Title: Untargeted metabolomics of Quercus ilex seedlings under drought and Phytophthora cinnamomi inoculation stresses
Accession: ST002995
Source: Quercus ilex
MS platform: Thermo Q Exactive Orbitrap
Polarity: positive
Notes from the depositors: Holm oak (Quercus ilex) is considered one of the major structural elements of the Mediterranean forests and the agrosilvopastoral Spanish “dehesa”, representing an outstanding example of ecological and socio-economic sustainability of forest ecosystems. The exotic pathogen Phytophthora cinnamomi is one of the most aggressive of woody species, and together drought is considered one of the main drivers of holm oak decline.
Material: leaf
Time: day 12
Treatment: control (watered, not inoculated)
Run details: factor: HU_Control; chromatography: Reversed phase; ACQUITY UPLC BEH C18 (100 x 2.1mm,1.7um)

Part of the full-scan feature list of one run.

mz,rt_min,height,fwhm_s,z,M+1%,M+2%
116.9899,13.05,3.9e6,8,-,-,-
173.9846,13.06,4.6e6,5,-,-,-
195.0174,13.06,1.7e6,15,-,-,-
157.0017,13.06,1.6e6,16,-,-,-
246.9434,13.07,1.0e7,9,1,6,-
116.9815,13.07,4.3e6,4,-,-,-
282.9046,13.07,3.9e6,20,-,-,-
172.0322,13.07,1.8e6,56,-,-,-
278.9696,13.08,4.3e6,10,-,-,-
131.0013,13.08,2.2e6,14,-,-,-
217.0379,13.08,2.1e6,10,-,-,-
145.9541,13.08,1.9e6,14,-,-,-
124.9756,13.08,1.3e6,16,-,-,-
85.9628,13.08,1.3e6,14,-,-,-
70.9802,13.08,1.3e7,15,-,-,-
102.9700,13.08,7.1e6,16,-,-,-
173.9845,13.08,5.7e6,1,-,-,-
263.0797,13.08,4.0e6,11,-,-,-
141.9583,13.08,3.1e6,7,-,-,-
171.0331,13.08,2.1e6,45,-,-,-
330.9408,13.08,1.6e6,10,-,-,-
162.9913,13.09,6.5e6,14,-,-,-
214.9171,13.09,4.0e6,9,-,-,-
298.9148,13.09,3.5e6,11,-,-,-
235.0848,13.09,3.3e6,13,-,-,-
182.0412,13.09,1.8e6,15,-,-,-
209.0330,13.09,1.6e6,13,-,-,-
167.0224,13.09,1.2e7,16,1,4,-
130.9874,13.09,6.6e6,22,-,-,-
88.9908,13.09,6.0e6,16,-,-,-
203.0587,13.09,4.4e6,13,1,10,-
88.9523,13.09,2.3e6,15,-,-,-
190.0383,13.09,2.0e6,15,-,-,-
217.0743,13.09,1.9e6,13,-,-,-
205.9874,13.09,1.7e6,50,-,-,-
249.1005,13.09,1.5e6,13,-,-,-
186.9807,13.09,1.4e6,17,-,-,-
191.0223,13.10,3.4e6,13,-,-,-
163.0274,13.10,2.9e6,17,-,-,-
127.9638,13.10,1.6e6,17,-,-,-
130.9650,13.10,1.6e6,15,-,-,-
121.0169,13.10,7.9e6,16,-,-,-
223.0486,13.10,1.6e6,13,-,-,-
363.1107,13.10,1.6e6,11,-,-,-
136.9538,13.10,1.6e6,17,-,-,-
346.9569,13.10,1.6e6,13,-,-,-
201.9865,13.10,1.4e6,13,-,-,-
177.9803,13.11,8.1e6,15,-,-,-
168.9799,13.11,7.4e6,18,-,-,-
122.9746,13.11,6.3e6,17,-,-,-
121.9870,13.11,4.6e6,21,-,-,-
118.9817,13.11,4.0e6,14,-,-,-
250.9918,13.11,3.3e6,10,-,-,-
143.9965,13.11,2.6e6,15,-,-,-
162.0053,13.11,1.9e6,18,-,-,-
228.9780,13.11,1.6e6,16,-,-,-
265.0226,13.11,1.4e6,11,-,-,-
143.9587,13.11,5.2e6,21,-,-,-
132.9827,13.11,2.5e6,22,-,-,-
351.0987,13.11,2.3e6,13,1,22,-
262.9157,13.11,1.5e6,10,-,-,-
116.9900,13.12,3.7e6,7,-,-,-
249.0642,13.12,1.3e6,11,-,-,-
116.1068,13.12,2.2e6,56,-,-,-
353.2446,13.12,1.8e6,11,-,-,-
118.9635,13.12,1.5e6,15,-,-,-
116.9816,13.13,4.3e6,8,-,-,-
199.0108,13.13,2.4e6,18,-,-,-
126.9893,13.13,1.3e6,14,-,-,-
149.0057,13.13,4.3e6,13,-,-,-
131.9749,13.13,3.3e6,22,-,-,-
144.1016,13.13,3.0e6,13,-,-,-
274.9057,13.13,2.0e6,8,-,-,-
304.9326,13.13,2.0e6,12,-,-,-
147.1013,13.13,1.7e6,13,-,-,-
112.0069,13.13,1.3e6,13,-,-,-
317.1145,13.14,7.2e6,13,1,19,-
149.0230,13.14,4.7e6,11,-,-,-
155.0290,13.14,4.7e6,10,-,-,-
217.0832,13.14,2.7e6,11,-,-,-
141.0308,13.14,1.7e6,15,-,-,-
100.0755,13.15,4.9e6,17,-,-,-
115.0752,13.15,4.6e6,38,-,-,-
184.9852,13.15,3.3e6,18,-,-,-
302.9362,13.15,2.6e6,8,-,-,-
123.9824,13.15,1.7e6,19,-,-,-
174.0283,13.15,1.3e6,58,-,-,-
129.9795,13.15,8.7e6,23,-,-,-
141.0499,13.15,5.5e6,9,-,-,-
116.9820,13.15,4.5e6,7,-,-,-
127.0343,13.15,2.3e6,9,-,-,-
270.9099,13.16,5.5e6,8,-,-,-
272.9059,13.16,3.6e6,41,1,19,-
647.4577,13.16,3.3e6,4,1,42,-
685.4134,13.16,1.6e6,4,1,51,-
324.8778,13.16,1.3e6,11,-,-,-
177.9803,13.16,8.2e6,10,-,-,-
135.0230,13.16,3.6e6,6,-,-,-
354.9075,13.16,1.3e6,8,-,-,-
149.0024,13.17,8.5e6,3,-,-,-
209.9835,13.17,4.3e6,14,-,-,-
322.8813,13.17,2.1e6,8,-,-,-
121.0436,13.17,1.6e6,6,-,-,-
208.0111,13.17,1.3e6,18,-,-,-
179.9778,13.17,1.3e6,19,-,-,-
183.9756,13.17,7.0e6,9,-,-,-
181.0285,13.17,5.7e6,5,-,-,-
167.0492,13.17,5.6e6,5,-,-,-
111.0204,13.18,2.7e6,14,-,-,-
96.9624,13.18,1.9e6,8,-,-,-
185.9743,13.19,4.7e6,8,-,-,-
151.9494,13.19,4.5e6,8,-,-,-
153.9482,13.19,3.0e6,9,-,-,-
181.9786,13.19,1.2e7,9,-,-,-
149.0182,13.19,2.7e6,4,-,-,-
149.9525,13.20,7.8e6,9,-,-,-
266.9337,13.20,4.4e6,18,-,-,-
177.9572,13.20,1.5e6,13,-,-,-
226.9465,13.20,2.4e6,7,-,-,-
218.9938,13.20,2.0e6,16,-,-,-
240.9257,13.20,2.0e6,13,-,-,-
298.9600,13.20,1.6e6,15,-,-,-
228.9454,13.20,1.6e6,8,-,-,-
98.9593,13.20,1.3e6,8,-,-,-
224.9496,13.21,4.3e6,8,-,-,-
116.9901,13.21,2.9e6,6,-,-,-
136.9307,13.21,2.5e6,14,-,-,-
145.9541,13.21,1.8e6,7,-,-,-
214.9624,13.22,5.1e6,21,-,-,-
186.9675,13.22,3.8e6,22,-,-,-
131.9611,13.22,2.7e6,16,-,-,-
214.9986,13.22,1.8e6,13,-,-,-
233.0093,13.22,7.1e6,15,-,-,-
175.9761,13.22,6.5e6,8,1,7,-
163.9872,13.22,6.4e6,17,1,5,16
238.9289,13.22,3.1e6,13,-,-,-
123.0126,13.22,2.7e6,4,-,-,-
162.9495,13.22,2.3e6,5,-,-,-
90.9864,13.22,2.0e6,4,-,-,-
258.0256,13.22,1.7e6,3,-,-,-
246.9886,13.22,1.6e6,18,-,-,-
242.9246,13.22,1.3e6,12,-,-,-
132.9580,13.23,1.2e7,27,1,3,-
173.9846,13.23,7.8e6,14,1,5,-
225.9994,13.23,4.0e6,4,-,-,-
141.9583,13.23,4.9e6,37,-,-,-
235.0096,13.23,3.6e6,4,-,-,-
202.9835,13.23,1.6e6,4,-,-,-
244.9940,13.23,1.5e6,4,-,-,-
73.0646,13.24,1.3e7,10,1,5,-
116.9908,13.24,1.5e6,6,-,-,-
214.9892,13.25,4.3e6,3,-,-,-
156.9538,13.25,1.9e6,2,-,-,-
247.0158,13.25,1.7e6,3,-,-,-
166.0019,13.25,1.7e6,5,-,-,-
138.9830,13.25,1.3e6,3,-,-,-
127.0152,13.26,1.2e7,2,-,-,-
148.9974,13.26,2.2e6,2,-,-,-
182.9020,13.28,1.8e6,6,-,-,-
149.0023,13.29,5.5e6,19,1,4,-
216.9555,13.29,2.8e6,14,-,-,-
192.0080,13.29,1.6e6,7,-,-,-
159.9819,13.29,1.6e6,10,-,-,-
218.9558,13.29,1.3e6,9,-,-,-
227.9559,13.29,1.4e6,10,-,-,-
205.0032,13.30,1.7e6,44,-,-,-
185.0416,13.31,3.5e6,8,1,7,-
203.0522,13.31,5.8e6,8,1,7,-
112.9996,13.31,2.3e6,20,-,-,-
160.0053,13.31,1.8e6,25,-,-,-
215.0521,13.31,1.4e6,6,-,-,-
153.0335,13.32,4.3e6,14,-,-,-
131.0102,13.33,1.2e7,16,-,-,-
182.0232,13.35,5.4e6,11,1,7,-
149.9971,13.36,4.4e6,14,-,-,-
247.9739,13.38,4.0e6,12,-,-,-
171.0331,13.38,3.6e6,18,1,5,-
172.0322,13.38,3.3e6,17,-,-,-
215.9478,13.39,1.2e7,20,-,-,-
136.9893,13.39,8.0e6,17,-,-,-
174.0283,13.39,2.4e6,17,-,-,-
230.9348,13.39,1.8e6,18,-,-,-
191.1427,13.39,1.5e6,34,-,-,-
238.9790,13.39,4.2e6,17,-,-,-
119.9866,13.39,2.9e6,17,-,-,-
313.9244,13.39,1.9e6,15,-,-,-
129.0543,13.41,3.8e6,9,-,-,-
168.0076,13.41,2.0e6,19,-,-,-
194.0073,13.41,1.7e6,17,-,-,-
180.0863,13.41,1.3e6,30,-,-,-
182.1020,13.43,1.5e6,29,-,-,-
164.9768,13.44,1.3e6,37,-,-,-
127.9791,13.45,4.1e6,32,-,-,-
281.8983,13.46,2.6e6,36,-,-,-
161.9810,13.46,4.0e6,37,-,-,-
261.9531,13.47,2.8e6,24,-,-,-
145.9896,13.51,1.5e6,39,-,-,-
129.0543,13.54,4.0e6,6,-,-,-
111.0230,13.55,1.3e6,9,-,-,-
115.0388,13.55,1.3e6,62,-,-,-
104.9632,13.56,7.5e6,38,-,-,-
129.0543,13.56,4.2e6,2,-,-,-
150.9686,13.56,2.2e6,44,-,-,-
145.0493,13.56,9.7e6,64,1,7,-
111.0230,13.59,1.5e6,2,-,-,-
122.9736,13.62,2.0e6,34,-,-,-
111.0230,13.65,1.7e6,4,-,-,-
129.0544,13.71,4.0e6,4,-,-,-
129.0544,13.82,3.9e6,4,-,-,-
129.0544,13.98,3.7e6,4,-,-,-
129.0544,14.04,3.6e6,2,-,-,-
116.9857,14.13,1.8e6,23,-,-,-
129.0544,14.19,3.6e6,5,-,-,-
129.0544,14.30,3.6e6,5,-,-,-
206.0445,14.30,1.8e6,43,-,-,-
129.0544,14.34,3.4e6,4,-,-,-
129.0544,14.40,3.3e6,3,-,-,-
129.0544,14.47,3.2e6,2,-,-,-
129.0544,14.48,3.2e6,3,-,-,-
116.9857,14.59,1.9e6,5,-,-,-
116.9857,14.75,2.3e6,7,-,-,-
129.0544,14.82,2.9e6,11,-,-,-
116.9857,14.82,2.3e6,5,-,-,-
